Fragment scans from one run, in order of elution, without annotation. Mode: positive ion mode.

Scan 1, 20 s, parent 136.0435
65.014 : 20; 68.034 : 13; 68.996 : 12; 82.038 : 19; 91.055 : 74; 92.026 : 179; 92.050 : 25; 94.041 : 62; 94.066 : 48; 107.050 : 47; 109.053 : 46; 118.922 : 13; 119.036 : 999; 120.039 : 85

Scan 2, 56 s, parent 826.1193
146.061 : 22; 188.071 : 372; 189.076 : 45; 205.097 : 177; 209.077 : 17; 541.003 : 11; 622.028 : 999; 623.033 : 206; 624.034 : 22; 644.013 : 11

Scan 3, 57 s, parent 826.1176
146.062 : 32; 188.070 : 344; 189.075 : 50; 205.098 : 170; 206.106 : 22; 209.078 : 18; 267.122 : 12; 477.998 : 18; 540.007 : 12; 622.029 : 999; 623.033 : 150; 624.028 : 18; 644.011 : 12; 645.008 : 11

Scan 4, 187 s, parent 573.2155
97.065 : 58; 195.100 : 51; 241.086 : 50; 267.117 : 90; 289.143 : 51; 311.178 : 63; 325.165 : 78; 333.175 : 50; 411.129 : 49; 429.140 : 51; 571.245 : 193; 573.215 : 999

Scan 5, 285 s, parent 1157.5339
129.104 : 48; 141.018 : 54; 205.073 : 93; 361.075 : 46; 405.348 : 61; 421.344 : 55; 423.362 : 158; 439.358 : 39; 440.357 : 46; 457.367 : 41; 537.105 : 134; 538.107 : 52; 622.023 : 41; 643.413 : 116; 819.454 : 394; 820.455 : 111; 822.460 : 40; 1157.535 : 999

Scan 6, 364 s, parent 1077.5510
127.039 : 82; 141.019 : 102; 145.050 : 233; 159.028 : 72; 177.039 : 52; 177.163 : 54; 201.163 : 51; 203.179 : 82; 217.195 : 127; 365.324 : 72; 405.351 : 203; 423.362 : 999; 424.366 : 228; 425.370 : 63; 441.372 : 64; 567.404 : 93; 581.380 : 53; 599.398 : 67

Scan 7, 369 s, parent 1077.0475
141.018 : 150; 145.050 : 457; 159.029 : 178; 163.061 : 150; 177.165 : 84; 189.164 : 88; 191.180 : 138; 203.181 : 128; 217.198 : 133; 321.080 : 83; 405.356 : 90; 407.368 : 999; 408.369 : 185; 423.365 : 452; 424.365 : 134; 425.377 : 213; 426.382 : 120; 622.029 : 82

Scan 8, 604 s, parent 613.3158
123.042 : 999; 123.080 : 641; 137.058 : 626; 179.104 : 447; 181.083 : 613; 183.063 : 458; 195.100 : 429; 197.080 : 424; 209.078 : 706; 237.109 : 583; 253.105 : 399; 255.121 : 496; 295.115 : 406; 295.151 : 473; 311.146 : 622; 313.161 : 495; 329.156 : 612; 341.157 : 518

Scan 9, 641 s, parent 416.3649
95.085 : 35; 97.065 : 58; 109.103 : 35; 122.073 : 36; 123.081 : 82; 124.086 : 29; 135.079 : 35; 150.068 : 213; 151.076 : 999; 152.080 : 138; 153.091 : 28; 164.084 : 39; 165.090 : 34; 177.090 : 63; 191.107 : 217; 192.111 : 39; 205.122 : 29; 416.365 : 258

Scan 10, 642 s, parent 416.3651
95.086 : 27; 97.065 : 21; 109.066 : 24; 119.086 : 21; 122.072 : 22; 123.081 : 76; 135.081 : 20; 139.075 : 23; 150.068 : 187; 151.076 : 999; 152.081 : 140; 153.085 : 23; 163.112 : 20; 164.085 : 27; 177.092 : 68; 191.107 : 193; 205.122 : 20; 416.365 : 200

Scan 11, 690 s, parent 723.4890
123.041 : 47; 123.081 : 55; 381.188 : 37; 439.204 : 197; 495.266 : 905; 496.273 : 302; 497.272 : 74; 551.330 : 999; 552.331 : 416; 553.335 : 64; 607.391 : 979; 608.393 : 371; 609.398 : 79; 663.453 : 685; 664.458 : 225; 665.461 : 63; 685.436 : 219; 686.446 : 71

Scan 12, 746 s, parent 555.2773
123.042 : 999; 137.057 : 459; 179.068 : 342; 181.084 : 670; 193.083 : 273; 195.098 : 361; 197.078 : 291; 209.078 : 338; 223.092 : 373; 237.110 : 581; 251.127 : 335; 255.121 : 442; 267.122 : 270; 295.118 : 249; 295.148 : 411; 309.164 : 286; 311.146 : 296; 313.161 : 255

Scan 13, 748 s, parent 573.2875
123.042 : 812; 137.058 : 566; 179.104 : 277; 181.083 : 569; 183.064 : 323; 197.078 : 721; 209.078 : 429; 237.110 : 549; 251.125 : 282; 253.139 : 304; 255.119 : 753; 267.122 : 494; 295.149 : 371; 311.147 : 273; 313.160 : 477; 329.157 : 999; 571.466 : 284; 573.289 : 300

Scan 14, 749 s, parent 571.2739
123.042 : 999; 137.057 : 653; 179.068 : 353; 181.084 : 619; 183.063 : 345; 195.099 : 385; 197.079 : 520; 209.079 : 458; 237.110 : 447; 251.124 : 417; 255.120 : 730; 267.120 : 312; 295.153 : 383; 311.146 : 331; 313.164 : 449; 325.164 : 379; 329.158 : 962; 341.157 : 334

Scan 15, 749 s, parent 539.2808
123.042 : 999; 137.056 : 247; 181.084 : 520; 193.085 : 448; 195.099 : 432; 197.078 : 281; 209.078 : 557; 221.111 : 271; 223.093 : 454; 235.131 : 680; 237.110 : 539; 255.118 : 292; 267.119 : 242; 282.276 : 289; 293.137 : 353; 295.154 : 508; 309.132 : 245; 537.271 : 411

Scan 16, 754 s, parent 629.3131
123.042 : 707; 137.058 : 423; 181.084 : 486; 183.063 : 305; 197.078 : 469; 209.079 : 377; 237.109 : 460; 251.125 : 244; 253.105 : 242; 255.121 : 704; 295.150 : 304; 311.147 : 357; 313.163 : 335; 323.145 : 352; 325.161 : 304; 329.158 : 999; 341.159 : 503; 627.325 : 265

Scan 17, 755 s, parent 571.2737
123.043 : 999; 137.058 : 416; 179.068 : 262; 181.083 : 450; 183.063 : 372; 193.083 : 255; 195.099 : 382; 197.079 : 518; 209.078 : 550; 237.110 : 307; 251.125 : 275; 255.120 : 385; 267.118 : 261; 295.152 : 250; 313.163 : 331; 325.162 : 257; 329.156 : 651; 569.284 : 237

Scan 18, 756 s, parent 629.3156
123.042 : 792; 137.058 : 482; 181.083 : 515; 183.063 : 214; 193.083 : 263; 195.099 : 434; 197.078 : 447; 209.078 : 352; 221.116 : 224; 253.104 : 294; 255.120 : 586; 267.120 : 292; 311.147 : 215; 313.162 : 397; 323.144 : 252; 327.143 : 231; 329.158 : 999; 341.157 : 365

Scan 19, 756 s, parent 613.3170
123.041 : 804; 137.057 : 299; 181.084 : 497; 183.063 : 291; 195.099 : 325; 197.079 : 413; 209.078 : 249; 223.095 : 286; 237.112 : 473; 251.125 : 295; 253.106 : 259; 255.120 : 314; 267.121 : 341; 295.151 : 245; 311.148 : 461; 313.161 : 459; 329.158 : 999; 341.156 : 348

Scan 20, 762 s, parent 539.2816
123.043 : 999; 137.057 : 297; 179.068 : 275; 179.105 : 259; 181.085 : 461; 195.100 : 374; 209.081 : 348; 235.130 : 274; 237.109 : 572; 251.128 : 221; 255.119 : 285; 267.121 : 310; 293.138 : 291; 293.174 : 243; 295.116 : 281; 295.153 : 381; 537.265 : 379; 539.283 : 303

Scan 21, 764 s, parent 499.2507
123.042 : 999; 137.058 : 345; 177.089 : 293; 179.066 : 350; 181.083 : 566; 183.064 : 263; 193.084 : 262; 195.098 : 390; 197.078 : 381; 209.079 : 519; 223.094 : 283; 235.132 : 360; 237.110 : 544; 251.125 : 219; 253.105 : 253; 255.121 : 369; 295.150 : 270; 499.250 : 260

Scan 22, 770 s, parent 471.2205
123.042 : 574; 137.058 : 261; 138.063 : 192; 179.106 : 200; 181.083 : 413; 183.063 : 264; 193.083 : 289; 195.099 : 273; 197.077 : 288; 207.099 : 264; 209.079 : 999; 223.094 : 426; 237.111 : 359; 251.129 : 195; 255.119 : 225; 267.122 : 467; 281.135 : 242; 469.239 : 272

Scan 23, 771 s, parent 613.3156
123.042 : 709; 137.057 : 667; 181.084 : 670; 183.063 : 354; 193.083 : 412; 195.099 : 470; 197.080 : 520; 209.079 : 454; 223.095 : 283; 237.110 : 363; 253.105 : 365; 255.121 : 522; 295.154 : 487; 311.147 : 505; 313.161 : 494; 325.163 : 333; 329.157 : 999; 341.156 : 505

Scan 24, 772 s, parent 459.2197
123.042 : 828; 137.059 : 489; 165.053 : 244; 179.068 : 272; 181.083 : 542; 183.063 : 563; 195.097 : 183; 197.079 : 739; 209.079 : 250; 211.097 : 214; 223.096 : 214; 237.111 : 408; 253.141 : 190; 255.120 : 999; 269.136 : 436; 325.161 : 245; 329.156 : 214; 457.242 : 198

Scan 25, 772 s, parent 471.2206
123.042 : 999; 137.057 : 205; 165.052 : 244; 181.084 : 400; 193.084 : 282; 195.099 : 239; 197.078 : 368; 207.098 : 279; 209.078 : 893; 211.093 : 197; 223.093 : 353; 237.111 : 300; 237.143 : 244; 255.121 : 493; 267.121 : 392; 281.137 : 286; 283.112 : 257; 469.244 : 239

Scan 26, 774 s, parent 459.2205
123.043 : 893; 137.057 : 615; 165.051 : 250; 179.067 : 236; 181.084 : 509; 183.065 : 392; 193.083 : 311; 195.101 : 297; 197.080 : 530; 209.080 : 409; 237.111 : 206; 237.143 : 206; 251.126 : 213; 255.120 : 999; 269.137 : 398; 325.165 : 219; 329.154 : 227; 457.349 : 209

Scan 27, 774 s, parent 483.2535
123.042 : 999; 137.058 : 402; 179.105 : 290; 181.084 : 904; 193.082 : 363; 195.099 : 332; 197.079 : 508; 209.079 : 507; 221.114 : 326; 223.096 : 598; 235.130 : 357; 237.109 : 941; 255.120 : 307; 277.141 : 323; 295.150 : 544; 353.193 : 333; 481.269 : 316; 483.260 : 411

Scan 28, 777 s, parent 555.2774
123.042 : 999; 137.058 : 438; 179.068 : 276; 181.084 : 666; 193.084 : 279; 197.079 : 328; 209.078 : 325; 223.095 : 430; 235.131 : 272; 237.110 : 555; 251.126 : 327; 253.105 : 290; 255.120 : 465; 267.121 : 301; 295.115 : 272; 295.153 : 344; 309.170 : 270; 555.280 : 323

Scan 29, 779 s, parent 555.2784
123.042 : 999; 137.058 : 490; 177.089 : 304; 181.084 : 799; 193.084 : 398; 195.100 : 456; 197.079 : 373; 209.078 : 533; 237.109 : 703; 249.108 : 278; 251.127 : 307; 255.120 : 431; 267.121 : 337; 295.117 : 277; 295.150 : 343; 309.167 : 331; 311.145 : 343; 329.159 : 304

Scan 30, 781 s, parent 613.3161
123.043 : 969; 137.058 : 488; 181.084 : 767; 183.063 : 357; 193.082 : 484; 195.099 : 769; 197.079 : 683; 209.080 : 486; 237.111 : 577; 255.123 : 665; 295.116 : 376; 295.151 : 508; 311.146 : 608; 313.162 : 415; 325.163 : 407; 329.156 : 999; 341.156 : 527; 611.308 : 377

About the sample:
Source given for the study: food metagenome
Acquired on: maXis
Study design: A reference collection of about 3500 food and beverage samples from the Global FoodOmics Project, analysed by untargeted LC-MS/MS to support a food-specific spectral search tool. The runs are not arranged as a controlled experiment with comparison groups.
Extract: ethanol
Method: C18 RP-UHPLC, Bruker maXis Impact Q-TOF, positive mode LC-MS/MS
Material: food and beverage
Title: Global Foodomics dataset 3500
